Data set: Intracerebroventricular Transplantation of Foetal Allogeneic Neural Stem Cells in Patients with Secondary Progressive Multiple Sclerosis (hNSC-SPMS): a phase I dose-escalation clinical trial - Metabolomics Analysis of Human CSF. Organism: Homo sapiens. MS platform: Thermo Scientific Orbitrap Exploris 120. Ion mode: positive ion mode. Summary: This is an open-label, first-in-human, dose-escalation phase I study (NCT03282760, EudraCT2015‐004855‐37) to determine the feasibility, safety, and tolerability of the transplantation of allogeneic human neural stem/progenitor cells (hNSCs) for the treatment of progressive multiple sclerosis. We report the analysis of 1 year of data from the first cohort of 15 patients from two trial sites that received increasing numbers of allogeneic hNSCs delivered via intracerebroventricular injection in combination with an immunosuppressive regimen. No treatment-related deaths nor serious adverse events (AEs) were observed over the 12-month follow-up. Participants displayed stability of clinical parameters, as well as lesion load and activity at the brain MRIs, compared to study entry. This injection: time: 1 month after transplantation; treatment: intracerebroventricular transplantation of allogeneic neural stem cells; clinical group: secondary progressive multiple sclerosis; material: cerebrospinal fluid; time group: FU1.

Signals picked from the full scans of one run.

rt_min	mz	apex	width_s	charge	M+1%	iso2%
1.84	265.1184	6.9e5	1	-	-	-
1.84	114.0915	5.0e5	1	-	-	-
1.84	287.1003	2.6e5	1	-	-	-
1.84	459.2567	2.3e5	2	-	-	-
1.84	362.2226	2.0e5	1	-	-	-
1.84	737.5093	1.6e5	1	-	-	-
1.84	829.6970	1.3e5	1	-	-	-
1.84	737.7318	9.1e4	1	-	-	-
1.84	894.8451	5.3e4	1	-	-	-
1.84	211.1304	5.1e5	1	-	-	-
1.84	185.1285	2.2e5	1	-	-	-
1.84	153.1274	1.8e5	2	-	-	-
1.84	373.0981	1.7e5	15	-	-	-
1.84	189.1486	1.5e5	1	-	-	-
1.84	158.0029	1.4e5	4	-	-	-
1.84	253.1408	1.1e5	3	-	-	-
1.84	163.0390	4.6e5	1	-	-	-
1.84	145.0495	4.4e5	8	-	-	-
1.84	215.1754	4.4e5	1	-	-	-
1.84	95.0606	3.5e5	4	-	-	-
1.84	215.1253	3.4e5	1	-	-	-
1.84	171.1379	2.4e5	2	-	-	-
1.84	237.1573	2.2e5	2	-	-	-
1.84	199.9879	2.0e5	4	-	-	-
1.84	151.9497	1.5e5	6	-	-	-
1.84	239.1754	9.4e4	2	-	-	-
1.84	152.0473	8.7e4	6	-	-	-
1.84	153.9485	8.1e4	6	-	-	-
1.84	124.0394	7.6e4	12	-	-	-
1.84	272.2301	7.5e4	12	-	-	-
1.84	175.0899	6.6e4	12	-	-	-
1.85	331.2844	6.7e5	18	-	-	-
1.85	181.0720	3.0e5	9	-	-	-
1.85	90.0084	1.9e5	3	-	-	-
1.85	115.0755	1.3e5	2	-	-	-
1.85	283.1878	1.2e5	2	-	-	-
1.85	101.0599	8.1e4	2	-	-	-
1.85	200.9724	7.8e4	12	-	-	-
1.85	155.0703	7.1e4	5	-	-	-
1.85	157.0853	6.7e4	5	-	-	-
1.85	237.2213	5.5e4	14	-	-	-
1.85	282.2791	5.4e4	1	-	-	-
1.85	385.2198	5.3e5	1	-	-	-
1.85	363.2378	4.7e5	1	-	-	-
1.85	269.1723	3.0e5	1	-	-	-
1.85	89.0084	1.5e5	23	-	-	-
1.85	121.0649	1.4e5	9	-	-	-
1.85	255.1565	1.3e5	2	-	-	-
1.85	169.0845	1.2e5	1	-	-	-
1.85	273.0969	1.2e5	14	-	-	-
1.85	185.0804	7.5e4	2	-	-	-
1.85	111.0393	6.1e4	4	-	-	-
1.86	329.1596	7.0e5	16	-	-	-
1.86	213.1418	5.6e5	2	-	-	-
1.86	190.9793	4.0e5	7	-	-	-
1.86	102.0341	3.4e5	11	-	-	-
1.86	269.2112	1.8e5	18	-	-	-
1.86	464.1303	1.8e5	13	-	-	-
1.86	267.1200	9.9e4	2	-	-	-
1.86	126.0551	9.2e4	9	-	-	-
1.86	113.0963	7.8e4	2	-	-	-
1.86	141.0911	7.7e4	7	-	-	-
1.86	187.0964	7.1e4	4	-	-	-
1.86	130.0500	6.0e4	8	-	-	-
1.86	75.0998	5.5e4	4	-	-	-
1.86	271.2268	3.6e5	15	-	-	-
1.86	313.2738	3.4e5	16	-	-	-
1.86	100.0759	3.3e5	12	-	-	-
1.86	127.0391	2.6e5	9	-	-	-
1.86	149.9528	2.5e5	6	-	-	-
1.86	102.0552	1.9e5	6	-	-	-
1.86	112.5196	8.9e4	2	-	-	-
1.86	143.0340	7.5e4	8	-	-	-
1.86	295.1152	7.0e4	4	-	-	-
1.86	112.9670	6.7e4	9	-	-	-
1.86	102.0916	6.6e4	4	-	-	-
1.86	595.1560	5.3e4	15	-	-	-
1.87	140.0683	4.3e5	17	-	-	-
1.87	99.0138	4.1e5	5	-	-	-
1.87	343.2116	3.2e5	14	1	20	-
1.87	345.2272	2.0e5	1	-	-	-
1.87	115.9643	1.6e5	8	-	-	-
1.87	132.1020	1.2e5	16	-	-	-
1.87	209.1285	1.2e5	2	-	-	-
1.87	169.1223	9.1e4	8	-	-	-
1.87	84.0809	8.9e4	8	-	-	-
1.87	209.1146	7.3e4	4	-	-	-
1.87	341.3050	6.3e4	19	-	-	-
1.87	411.0938	6.2e4	5	-	-	-
1.87	158.0812	5.9e4	7	-	-	-
1.87	257.1680	2.0e5	2	-	-	-
1.87	169.0859	8.1e4	7	-	-	-
1.87	167.9634	6.8e4	7	-	-	-
1.87	155.1066	6.4e4	11	-	-	-
1.88	119.0857	3.6e5	12	-	-	-
1.88	84.0445	3.1e5	8	-	-	-
1.88	301.1159	2.9e5	1	-	-	-
1.88	94.0452	2.8e5	10	-	-	-
1.88	239.0915	2.1e5	1	-	-	-
1.88	93.5040	2.1e5	9	-	-	-
1.88	110.0602	1.2e5	2	-	-	-
1.88	303.0584	8.2e4	4	-	-	-
1.88	862.6018	7.6e4	2	-	-	-
1.88	99.0103	7.5e4	6	-	-	-
1.88	123.0806	7.1e4	1	-	-	-
1.88	859.7257	6.8e4	3	-	-	-
1.88	185.0808	5.5e4	9	-	-	-
1.88	101.0963	5.2e4	7	-	-	-
1.88	76.0393	4.4e4	3	-	-	-
1.88	97.5145	4.3e5	20	-	-	-
1.88	98.0138	2.8e5	65	-	-	-
1.88	192.9762	2.2e5	6	-	-	-
1.88	485.1128	1.8e5	16	-	-	-
1.88	255.2319	1.7e5	18	-	-	-
1.88	405.2386	1.4e5	14	-	-	-
1.88	862.7270	1.2e5	2	-	-	-
1.88	766.8683	8.7e4	1	-	-	-
1.88	763.9790	7.6e4	2	-	-	-
1.88	282.2791	6.7e4	14	-	-	-
1.88	178.9907	6.2e4	8	-	-	-
1.88	90.0551	5.1e4	10	-	-	-
1.89	149.1172	6.3e5	1	-	-	-
1.89	114.0173	2.4e5	8	-	-	-
1.89	297.2425	1.6e5	18	-	-	-
1.89	94.5024	1.2e5	7	-	-	-
1.89	172.1332	1.2e5	5	-	-	-
1.89	95.5018	8.7e4	8	-	-	-
1.89	283.1150	8.3e4	2	-	-	-
1.89	281.2475	7.1e4	15	-	-	-
1.89	171.9848	6.7e4	8	-	-	-
1.89	143.1067	5.6e4	5	-	-	-
1.89	340.2847	5.2e4	11	-	-	-
1.89	115.0391	5.1e4	8	-	-	-
1.89	223.1804	4.7e4	2	-	-	-
1.89	99.0139	4.8e5	5	-	-	-
1.89	111.5193	3.7e5	14	-	-	-
1.89	111.5221	2.6e5	15	-	-	-
1.89	144.0656	1.7e5	14	-	-	-
1.89	103.5078	1.6e5	7	-	-	-
1.89	229.1911	1.6e5	2	-	-	-
1.89	194.9751	1.6e5	7	-	-	-
1.89	859.6006	1.3e5	2	-	-	-
1.89	194.1151	1.2e5	2	-	-	-
1.89	128.0707	1.2e5	11	-	-	-
1.89	766.9795	8.5e4	4	-	-	-
1.89	157.9885	7.7e4	6	-	-	-
1.89	146.0811	6.8e4	11	-	-	-
1.89	442.2496	6.4e4	3	-	-	-
1.89	108.0152	5.3e4	4	-	-	-
1.89	173.0301	5.3e4	3	-	-	-
1.89	127.0755	5.2e4	7	-	-	-
1.89	487.1095	4.5e4	8	-	-	-
1.89	113.5175	4.3e4	6	-	-	-
1.89	582.2075	4.3e4	4	-	-	-
1.89	285.2425	4.1e4	14	-	-	-
1.89	361.2222	2.9e5	15	-	-	-
1.89	131.9743	2.8e5	11	-	-	-
1.89	102.5094	2.5e5	8	-	-	-
1.89	88.5092	2.5e5	14	-	-	-
1.89	113.0169	1.9e5	9	-	-	-
1.89	862.4750	8.0e4	2	-	-	-
1.89	241.1799	6.2e4	2	-	-	-
1.89	863.2295	6.1e4	3	-	-	-
1.89	279.2319	5.9e4	11	-	-	-
1.89	153.0910	5.5e4	8	-	-	-
1.89	966.6112	4.9e4	2	-	-	-
1.89	121.9581	4.9e4	4	-	-	-
1.89	157.0131	4.8e4	4	-	-	-
1.89	297.1307	4.8e4	2	-	-	-
1.89	449.2941	4.0e4	2	-	-	-
1.89	341.1577	3.8e4	4	-	-	-
1.90	215.1253	5.6e5	1	-	-	-
1.90	281.1721	1.0e5	3	-	-	-
1.90	104.5072	9.1e4	9	-	-	-
1.90	269.1381	8.4e4	3	-	-	-
1.90	217.1798	7.7e4	4	-	-	-
1.90	187.1263	4.5e4	14	-	-	-
1.90	273.1672	3.2e5	1	-	-	-
1.90	109.1014	1.3e5	1	-	-	-
1.90	115.0157	1.3e5	9	-	-	-
1.90	223.1693	1.3e5	1	-	-	-
1.90	251.1853	9.7e4	1	-	-	-
1.90	265.1046	8.4e4	4	-	-	-
1.90	131.9299	4.1e4	4	-	-	-
1.91	213.1597	3.7e5	1	-	-	-
1.91	201.1849	1.2e5	1	-	-	-
1.91	142.5096	1.1e5	1	-	-	-
1.91	152.9949	1.1e5	12	-	-	-
1.91	667.1770	1.0e5	15	-	-	-
1.91	158.9861	6.6e4	8	-	-	-
1.91	235.2057	5.1e4	12	-	-	-
1.91	211.1306	3.0e5	1	-	-	-
1.91	90.0085	2.5e5	12	-	-	-
1.91	137.1326	2.2e5	1	-	-	-
1.91	112.5279	1.5e5	11	-	-	-
1.91	153.1274	1.3e5	1	-	-	-
1.91	311.1465	6.9e4	4	-	-	-
1.91	109.5243	5.7e4	12	-	-	-
1.91	173.9816	5.6e4	4	-	-	-
1.91	235.0940	5.0e4	3	-	-	-
